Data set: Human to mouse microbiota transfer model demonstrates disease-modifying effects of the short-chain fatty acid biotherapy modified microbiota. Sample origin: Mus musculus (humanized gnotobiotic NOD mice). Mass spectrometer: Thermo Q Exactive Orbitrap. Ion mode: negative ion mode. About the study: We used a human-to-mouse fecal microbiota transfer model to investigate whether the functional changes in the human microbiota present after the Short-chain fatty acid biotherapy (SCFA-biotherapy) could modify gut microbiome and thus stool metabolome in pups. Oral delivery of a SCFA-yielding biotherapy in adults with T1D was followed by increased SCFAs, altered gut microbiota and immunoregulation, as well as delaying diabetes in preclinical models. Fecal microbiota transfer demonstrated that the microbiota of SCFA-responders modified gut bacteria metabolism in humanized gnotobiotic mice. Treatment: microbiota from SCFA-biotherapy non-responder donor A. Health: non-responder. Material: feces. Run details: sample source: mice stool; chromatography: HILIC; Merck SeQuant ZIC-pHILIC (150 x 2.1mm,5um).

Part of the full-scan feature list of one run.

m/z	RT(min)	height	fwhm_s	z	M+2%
595.2433	7.68	1.6e7	9	-	-
229.0714	7.68	1.3e7	8	-	-
189.0401	7.68	9.9e6	9	-	-
215.0570	7.68	7.9e6	10	-	-
184.0611	7.68	7.7e6	10	-	-
196.0613	7.68	7.5e6	13	-	-
267.0505	7.68	7.4e6	9	-	-
257.0665	7.68	7.4e6	9	-	-
596.2391	7.68	7.1e6	9	-	-
220.0613	7.68	6.4e6	10	-	-
203.0558	7.68	5.7e6	17	-	-
241.0712	7.68	4.8e6	8	-	-
199.0609	7.68	4.4e6	10	-	-
213.0405	7.68	3.0e6	8	-	-
231.0510	7.68	2.9e6	7	-	-
238.0720	7.68	2.9e6	10	-	-
185.0452	7.69	2.7e7	11	1	-
179.0017	7.69	3.9e6	8	-	-
138.0558	7.69	3.8e6	14	-	-
313.1077	7.71	2.2e7	10	1	-
253.1303	7.71	9.2e6	10	1	-
197.0452	7.75	3.6e6	19	-	-
193.0503	7.77	2.7e7	11	1	-
180.0333	7.81	3.9e6	13	-	-
287.0558	7.87	1.7e7	25	1	-
431.1186	7.87	5.5e6	18	1	7
165.0554	7.89	2.8e8	12	1	1
121.0657	7.89	1.5e7	12	1	-
173.0452	7.89	4.4e6	35	-	-
119.0500	7.90	8.0e6	12	1	-
122.0245	7.92	6.9e6	15	-	-
181.0174	7.96	3.7e6	14	-	-
157.0616	7.98	1.7e7	11	1	-
226.0717	8.01	9.0e6	24	1	-
331.1181	8.01	7.5e6	19	1	-
190.0506	8.06	1.7e8	14	1	1
146.0609	8.06	1.0e7	15	-	-
304.6141	8.07	8.6e6	19	2	-
229.0714	8.13	1.1e7	25	1	-
215.0559	8.13	8.1e6	21	1	-
